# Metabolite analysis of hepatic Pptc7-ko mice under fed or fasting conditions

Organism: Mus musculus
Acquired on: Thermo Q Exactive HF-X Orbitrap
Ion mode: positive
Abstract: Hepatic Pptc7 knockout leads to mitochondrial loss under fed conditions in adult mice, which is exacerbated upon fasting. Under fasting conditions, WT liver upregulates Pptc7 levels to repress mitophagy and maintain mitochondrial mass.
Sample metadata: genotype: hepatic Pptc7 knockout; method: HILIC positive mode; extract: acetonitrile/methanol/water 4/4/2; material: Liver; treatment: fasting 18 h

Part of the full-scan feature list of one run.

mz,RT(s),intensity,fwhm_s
99.0558,1463,3.1e6,27
124.1769,1463,1.2e6,3
122.9896,1463,9.5e5,3
123.9962,1463,8.4e5,4
83.0501,1463,9.2e5,2
125.0861,1464,5.6e5,9
97.0765,1464,1.5e6,7
111.0919,1464,4.0e5,4
97.0654,1464,2.5e5,69
124.0623,1466,2.7e5,19
82.0046,1467,4.1e5,2
100.0397,1468,1.8e6,10
124.1125,1468,2.9e5,28
124.1765,1469,9.7e5,8
123.0557,1469,7.5e5,11
126.0939,1469,6.2e5,9
68.0502,1470,2.5e6,15
123.1691,1470,7.1e5,8
123.0557,1473,5.6e5,15
125.0842,1476,3.2e6,44
123.1681,1476,2.8e6,3
124.1770,1476,2.0e6,3
122.9895,1476,1.4e6,3
122.9920,1476,1.1e6,3
82.1015,1476,8.8e5,2
123.9987,1476,7.8e5,3
82.0056,1476,3.2e5,2
100.0397,1477,1.4e6,5
101.0602,1477,6.9e5,84
122.7455,1477,6.1e5,7
123.4143,1478,6.2e5,5
84.0561,1481,1.1e6,4
124.0145,1482,3.2e5,13
123.1525,1483,2.7e5,9
125.0348,1483,2.8e5,8
124.1597,1483,2.6e5,28
83.0609,1484,1.4e6,12
100.0397,1485,1.6e6,9
123.4154,1485,3.6e5,7
125.0842,1487,3.3e6,13
123.0554,1487,6.1e5,3
124.1123,1487,3.2e5,14
98.0479,1487,3.3e6,9
99.0557,1488,2.8e6,9
123.0556,1489,4.5e5,5
123.7502,1489,3.2e5,4
100.0397,1490,1.6e6,4
125.0842,1492,3.1e6,6
99.0557,1492,2.7e6,5
124.0146,1493,3.6e5,5
123.4142,1493,6.8e5,9
124.4260,1493,5.3e5,7
123.7493,1493,5.1e5,9
96.0687,1494,9.0e5,4
97.0765,1494,8.1e5,4
160.0744,1494,3.9e5,5
80.0375,1495,8.6e5,23
